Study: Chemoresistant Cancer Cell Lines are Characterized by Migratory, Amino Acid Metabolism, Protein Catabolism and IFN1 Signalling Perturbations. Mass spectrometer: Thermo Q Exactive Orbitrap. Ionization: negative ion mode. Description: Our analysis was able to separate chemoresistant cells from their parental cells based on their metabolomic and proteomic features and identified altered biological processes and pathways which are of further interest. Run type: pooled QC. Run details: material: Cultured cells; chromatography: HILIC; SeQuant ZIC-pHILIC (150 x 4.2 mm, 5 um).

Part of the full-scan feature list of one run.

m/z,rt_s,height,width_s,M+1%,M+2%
116.0713,620,6.5e5,8,-,-
128.0728,621,1.9e6,12,-,-
237.0452,621,1.1e6,12,-,-
228.9344,621,1.7e6,23,-,-
327.8270,621,1.4e6,18,-,-
256.2364,621,5.5e5,5,-,-
428.0547,622,1.9e6,24,-,-
537.1107,622,1.7e6,39,-,-
209.9656,622,1.1e6,38,-,-
430.0531,622,9.8e5,27,-,-
127.9841,623,2.4e6,14,-,-
128.0098,623,1.8e6,17,-,-
339.1225,623,1.2e6,28,-,-
539.1096,623,1.1e6,20,-,-
296.9000,623,9.8e5,21,-,-
388.1153,624,1.8e6,21,-,-
128.0585,624,1.8e6,11,-,-
279.0592,625,1.5e6,20,-,-
320.8597,625,1.1e6,8,-,-
323.8315,626,1.7e6,18,-,-
409.7925,626,1.3e6,15,-,-
690.4298,626,1.0e6,18,-,-
492.7307,626,7.3e5,8,-,-
128.7691,627,2.7e6,7,-,-
127.3075,627,2.7e6,11,-,-
150.0168,627,1.3e6,25,-,-
496.7269,627,1.1e6,14,-,-
216.9673,627,1.0e6,24,-,-
128.0881,629,2.9e6,15,-,-
952.3886,629,1.0e6,18,-,-
494.7287,629,8.3e5,22,-,-
127.9813,630,2.6e6,5,-,-
237.1378,630,2.0e6,12,-,-
497.1712,630,1.6e6,42,-,-
89.0347,630,1.1e6,9,-,-
134.0489,630,1.0e6,26,-,-
315.8689,630,8.6e5,22,-,-
127.9981,631,2.3e6,12,-,-
539.1093,631,9.9e5,27,-,-
92.0675,631,7.9e5,40,-,-
93.9725,631,7.1e5,23,-,-
225.9217,631,6.1e5,10,-,-
128.7730,631,1.3e6,10,-,-
128.0750,632,1.3e6,10,-,-
114.9361,632,1.0e6,14,-,-
474.6280,632,7.0e5,5,-,-
237.0517,633,2.4e6,20,-,-
368.1308,633,1.1e6,14,-,-
278.7968,633,1.0e6,46,-,-
237.1160,635,2.9e6,26,-,-
951.3868,635,2.0e6,18,-,-
478.1893,635,1.4e6,21,-,-
298.8984,635,7.9e5,13,-,-
225.9449,636,7.1e5,7,-,-
714.2912,637,2.1e6,15,67,-
128.0641,637,6.2e5,7,-,-
198.8648,637,6.0e5,19,-,-
119.0347,638,1.2e6,16,-,-
1189.4817,638,1.1e6,20,-,-
448.1785,639,1.5e6,33,-,-
305.7627,639,4.5e5,5,-,-
238.9435,640,1.3e6,9,-,-
953.3848,640,7.8e5,10,-,-
775.2065,640,6.1e5,12,-,-
115.0398,640,4.7e5,13,-,-
237.1232,640,1.9e6,23,-,-
235.2597,640,1.3e6,6,-,-
237.0713,641,2.7e6,24,-,-
89.0342,641,6.9e5,7,-,-
237.1435,642,7.6e5,9,-,-
317.0229,642,5.7e5,14,-,-
276.7986,643,2.1e6,43,-,-
237.0447,643,2.0e6,9,-,-
237.0584,643,1.2e6,12,-,-
301.0870,643,1.1e6,23,-,-
130.0681,643,9.8e5,10,-,-
560.1938,643,7.9e5,7,-,-
89.0135,643,7.3e5,10,-,-
354.1697,644,3.0e6,11,-,-
183.1387,644,6.8e5,14,-,-
562.1923,644,5.2e5,6,-,-
176.0713,644,4.9e5,32,-,-
196.8664,645,2.1e6,179,-,-
592.2684,645,1.4e6,13,-,-
189.8643,645,1.0e6,42,-,-
212.0079,645,5.0e5,14,-,-
318.9155,646,1.8e6,15,-,-
316.9179,646,1.5e6,15,-,-
299.0126,646,1.1e6,14,-,-
405.8499,646,4.6e5,13,-,-
194.8681,647,2.2e6,232,-,-
320.9132,647,9.4e5,7,-,-
407.8483,647,6.1e5,15,-,-
355.1722,647,5.7e5,12,-,-
210.0195,647,4.8e5,15,-,-
171.0660,647,4.4e5,21,-,-
137.1041,648,2.2e6,14,-,-
227.0045,648,2.0e6,9,-,-
130.0772,648,1.4e6,12,-,-
130.0789,648,1.2e6,9,-,-
164.0714,648,6.5e5,27,-,-
131.0845,648,6.3e5,12,-,-
178.0717,649,2.9e6,12,-,-
334.9894,649,2.2e6,14,-,-
259.0727,649,2.1e6,20,-,-
116.0714,649,1.5e6,15,-,-
690.4292,649,1.3e6,22,-,-
227.9853,649,1.2e6,12,-,-
130.1034,649,1.0e6,11,-,-
187.0719,649,8.6e5,20,-,-
161.8841,649,8.3e5,17,-,-
425.1708,649,5.6e5,9,-,-
155.0095,649,5.2e5,7,-,-
338.9844,649,4.2e5,11,-,-
229.9828,650,1.0e6,11,-,-
336.9873,650,1.9e6,12,-,-
229.7905,650,6.7e5,24,-,-
191.0194,650,5.7e5,20,-,-
210.0109,651,7.3e5,12,-,-
199.1701,651,4.5e5,62,-,-
226.1639,652,6.4e5,42,-,-
130.1000,652,4.4e5,5,-,-
130.0707,652,4.3e5,5,-,-
409.8466,652,4.1e5,14,-,-
384.1438,653,2.2e6,12,21,-
116.0351,653,1.8e6,27,-,-
103.0147,653,1.4e6,13,-,-
297.7654,653,6.2e5,63,-,-
118.8967,654,2.0e6,24,-,-
238.7560,654,8.6e5,14,-,-
205.8518,654,4.2e5,38,-,-
216.7951,655,9.1e5,10,-,-
139.8968,655,4.8e5,11,-,-
689.4264,656,3.1e6,25,-,-
214.7976,656,1.6e6,10,-,-
293.0987,656,7.7e5,11,-,-
228.9078,656,7.4e5,13,-,-
230.9055,656,5.5e5,12,-,-
293.1754,656,5.3e5,52,-,-
96.9353,657,1.4e6,74,-,-
212.7999,657,1.2e6,9,-,-
159.8865,657,9.1e5,19,-,-
241.9283,657,8.5e5,17,-,-
278.1241,657,5.6e5,20,-,-
332.6592,657,4.2e5,7,-,-
330.6617,657,4.1e5,7,-,-
243.9261,658,5.4e5,15,-,-
389.6910,659,9.5e5,38,-,-
231.8289,659,4.2e5,4,-,-
322.7593,659,4.0e5,15,-,-
144.0300,660,3.7e6,21,-,-
165.0765,660,2.5e6,12,-,-
131.0095,660,2.1e6,13,-,-
259.1296,660,6.9e5,14,-,-
293.7695,660,5.7e5,47,-,-
203.0671,660,7.8e5,24,-,-
192.0332,660,7.5e5,24,-,-
89.0186,661,5.1e5,31,-,-
199.1337,661,4.8e5,53,-,-
126.0194,662,1.6e6,21,-,-
691.4291,662,4.2e5,22,-,-
587.2007,663,2.0e6,27,-,-
585.2031,663,1.6e6,28,-,-
334.8297,663,5.6e5,11,-,-
915.5945,664,9.0e5,15,62,-
490.5955,664,7.7e5,20,-,-
256.0937,664,5.9e5,13,-,-
565.5584,664,4.4e5,17,-,-
239.0592,665,5.2e5,12,-,-
159.0660,665,5.0e5,16,-,-
813.3691,665,4.3e5,15,-,-
361.0138,665,4.1e5,9,-,-
119.0347,666,8.2e5,10,-,-
137.0353,666,4.0e5,14,-,-
387.6930,667,3.6e6,43,-,-
399.6650,667,1.3e6,34,-,-
359.0161,667,1.1e6,10,-,-
301.7669,667,1.0e6,19,-,-
229.9737,667,4.9e5,13,-,-
336.8722,667,4.0e5,15,-,-
403.6607,668,2.9e6,34,-,-
401.6628,668,2.8e6,38,-,-
474.6275,668,2.6e6,21,7,62
472.6295,668,2.5e6,20,-,-
371.2179,668,1.9e6,45,25,-
513.3281,668,1.8e6,45,-,-
405.6585,668,1.8e6,35,-,-
303.7646,668,1.4e6,35,-,-
227.9763,668,9.6e5,12,-,-
305.7626,668,9.4e5,23,-,-
470.6316,668,9.4e5,21,-,-
175.0609,668,6.2e5,44,-,-
563.5602,668,5.7e5,15,-,-
561.5622,668,4.9e5,13,-,-
249.9365,668,4.4e5,10,-,-
247.9392,669,2.5e6,12,-,-
154.0572,669,9.5e5,9,-,-
598.3822,669,8.2e5,13,37,24
452.3315,669,6.5e5,39,-,-
357.0184,669,5.8e5,12,-,-
478.6234,669,5.5e5,21,-,-
487.3047,669,5.0e5,7,-,-
492.5937,670,8.6e5,22,-,-
589.1986,670,8.0e5,23,-,-
588.2033,670,5.1e5,27,-,-
232.0643,670,6.0e5,30,-,-
384.6991,670,5.1e5,31,-,-
741.4957,670,4.9e5,18,-,-
784.1492,670,4.0e5,15,50,-
494.5917,671,6.1e5,25,-,-
407.6564,671,5.6e5,36,-,-
586.2060,671,5.4e5,25,-,-
285.7990,672,7.1e5,49,-,-
89.0313,672,4.0e5,11,-,-
286.9384,676,6.4e5,14,-,-
288.9363,676,6.2e5,11,-,-
252.9442,676,4.5e5,15,-,-
155.0460,677,4.8e5,10,-,-
273.9003,678,4.4e5,13,-,-
116.0503,678,4.2e5,19,-,-
429.1537,679,5.6e5,14,-,-
469.0924,679,4.6e5,15,-,-
275.8978,679,4.3e5,11,-,-
190.0436,680,4.0e5,14,-,-
167.0573,680,4.0e5,35,-,-
407.1717,681,8.3e5,12,27,-
376.1175,682,5.3e5,11,-,-
216.1132,683,3.4e6,18,-,-
225.0640,683,1.2e6,18,-,-
215.1093,684,4.3e5,8,-,-
414.1696,685,6.5e5,17,-,-
145.0238,685,5.6e5,10,-,-
321.6958,685,4.5e5,12,-,-
371.1215,685,3.9e5,13,-,-
145.0272,686,3.1e6,5,-,-
218.7926,686,5.1e5,17,-,-
89.0340,686,4.4e5,5,-,-
205.8660,686,4.3e5,12,-,-
597.3855,687,9.6e5,18,-,-
323.6938,687,4.1e5,16,-,-
118.8968,688,2.1e6,26,-,-
366.1396,688,1.8e6,12,-,-
368.1554,688,7.2e5,8,-,-
187.0971,688,4.9e5,12,-,-
212.7999,689,1.9e6,20,-,-
98.9336,689,8.1e5,49,-,-
116.9343,689,7.4e5,32,-,-
218.8277,689,5.6e5,14,-,-
214.7975,689,3.2e6,17,-,-
243.9518,689,7.3e5,8,-,-
222.0978,689,5.6e5,9,-,-
216.7951,690,1.9e6,16,-,-
144.1687,691,8.5e5,5,-,-
364.0815,691,5.9e5,15,-,-
285.0935,692,6.0e5,9,-,-
283.0781,693,8.5e5,22,-,-
245.9497,693,5.9e5,12,-,-
303.7300,694,4.4e5,21,-,-
229.0325,695,4.8e5,10,-,-
259.7824,698,3.7e6,18,-,-
284.8039,698,4.5e5,8,-,-
145.0756,699,3.2e6,9,-,-
261.7800,699,2.1e6,18,-,-
145.0958,699,1.7e6,15,-,-
286.8020,699,4.7e5,11,-,-
221.7888,699,4.6e5,20,-,-
271.9658,700,1.3e6,21,-,-
248.9241,700,1.2e6,15,-,-
288.1557,700,7.2e5,12,-,-
248.8190,700,7.0e5,15,-,-
206.8357,700,5.8e5,6,-,-
263.7780,700,5.3e5,15,-,-
257.7847,701,2.2e6,20,-,-
188.9036,701,1.9e6,13,-,-
208.0457,701,1.1e6,13,-,-
141.9204,701,8.7e5,17,-,-
250.8170,701,7.5e5,18,-,-
339.7496,701,5.9e5,8,-,-
222.8739,701,5.8e5,5,-,-
146.9652,702,2.3e6,13,-,-
163.8820,702,1.7e6,16,-,-
249.8928,702,1.5e6,5,-,-
123.9887,702,8.9e5,18,-,-
253.8885,702,4.0e5,5,-,-
275.9431,703,6.5e5,9,-,-
145.9384,704,2.0e6,3,-,-
250.9221,704,7.7e5,11,-,-
251.8892,704,7.3e5,7,-,-
515.7406,704,7.0e5,5,-,-
269.9676,705,3.2e6,21,-,-
146.0820,705,1.7e6,13,-,-
230.0278,706,1.7e6,18,-,-
230.8531,706,5.3e5,11,-,-
337.8749,706,5.2e5,6,-,-
292.7498,707,6.7e5,13,-,-
127.0400,708,2.7e6,31,-,-
145.0161,708,1.4e6,12,-,-
98.9666,708,6.0e5,80,-,-
145.9361,709,2.8e6,6,-,-
356.1378,709,8.4e5,22,-,-
306.0579,709,6.4e5,5,-,-
127.8971,709,3.2e6,159,-,-
420.8133,709,2.8e6,28,-,-
145.0027,709,2.6e6,12,-,-
334.6571,709,1.7e6,23,-,-
291.1082,709,1.3e6,16,-,-
511.7447,709,1.2e6,22,-,-
336.6551,709,9.0e5,19,-,-
295.9047,710,1.1e6,28,-,-
426.8076,710,8.0e5,33,-,-
342.8447,711,2.9e6,15,-,-
243.0617,711,2.6e6,14,-,-
355.0280,711,1.6e6,11,-,-
328.6641,711,1.2e6,17,-,-
513.7423,711,1.1e6,15,-,-
206.9719,712,3.3e6,14,-,-
145.0957,712,2.2e6,14,-,-
207.0506,712,1.3e6,23,-,-
297.9030,712,9.1e5,26,-,-
245.9495,712,7.8e5,20,-,-
530.4547,712,6.5e5,9,-,-
741.4967,712,5.0e5,10,-,-
353.0297,713,3.1e6,12,-,-
340.8470,713,2.1e6,13,-,-
208.9699,713,1.2e6,17,-,-
335.8768,714,3.7e6,25,-,-
332.6595,714,2.7e6,15,-,-
330.6614,714,2.7e6,18,-,-
424.8097,714,2.6e6,29,-,-
246.9439,714,2.4e6,16,-,-
389.1200,714,9.1e5,7,-,-
229.0327,714,8.2e5,20,-,-
301.7671,714,7.7e5,12,-,-
313.0900,715,2.2e6,16,-,-
148.0581,715,1.4e6,12,-,-
332.8846,715,7.8e5,23,-,-
344.8426,717,1.5e6,15,-,-
144.1729,717,1.2e6,5,-,-
92.0672,717,6.3e5,25,-,-
167.0321,718,1.9e6,24,-,-
337.8754,718,4.3e5,11,-,-
145.0068,719,1.5e6,15,-,-
597.3862,719,1.1e6,14,-,-
238.7561,719,2.2e6,31,-,-
379.1354,719,6.7e5,6,-,-
588.2038,720,6.8e5,7,-,-
741.4968,721,7.9e5,19,-,-
321.6963,721,4.8e5,15,-,-
221.7887,721,4.7e5,6,-,-
313.8659,722,7.1e5,14,-,-
204.8375,722,6.8e5,61,-,-
283.8008,722,3.9e5,39,-,-
296.0730,723,2.0e6,14,-,-
586.2066,723,6.5e5,32,-,-
91.0284,723,4.9e5,22,-,-
279.9293,723,4.3e5,10,-,-
180.0334,724,2.9e6,12,-,-
149.0450,724,1.1e6,13,-,-
179.0557,724,9.0e5,14,-,-
175.0609,724,7.7e5,15,-,-
196.0038,724,6.7e5,13,-,-
116.0829,724,4.2e5,11,-,-
739.4962,725,1.8e6,32,-,-
330.9758,725,8.7e5,12,-,-
277.9319,725,4.4e5,13,-,-
213.9697,726,2.8e6,15,-,-
199.9910,726,5.1e5,5,-,-
372.2214,726,5.0e5,15,-,-
145.0951,726,4.4e5,7,-,-
198.0017,726,4.0e5,8,-,-
195.9953,727,9.5e5,15,-,-
332.9736,727,6.4e5,13,-,-
350.1563,727,6.2e5,9,-,-
152.9954,727,5.4e5,11,-,-
217.9650,727,5.0e5,11,-,-
412.0778,727,4.4e5,9,-,-
191.0191,727,3.9e5,10,-,-
122.0853,728,2.1e6,12,-,-
145.0316,728,1.8e6,5,-,-
210.9905,728,1.8e6,9,-,-
304.9002,728,1.4e6,13,-,-
302.9021,728,1.0e6,13,-,-
677.4955,728,9.2e5,50,-,-
306.8979,728,6.0e5,10,-,-
197.9925,728,5.7e5,12,-,-
293.1755,728,5.6e5,36,-,-
311.8682,728,5.4e5,15,-,-
393.8328,728,4.9e5,8,-,-
232.0643,728,4.8e5,10,-,-
323.6937,728,4.3e5,25,-,-
295.0720,728,4.0e5,9,-,-
143.0460,729,1.8e6,12,-,-
740.4943,729,1.6e6,35,-,-
212.9890,729,7.4e5,10,-,-
117.0685,729,5.4e5,12,-,-
255.1323,729,4.8e5,10,-,-
116.0629,729,6.5e5,9,-,-
215.9675,730,2.1e6,15,-,-
371.2179,730,2.0e6,28,-,-
116.0869,730,5.2e5,11,-,-
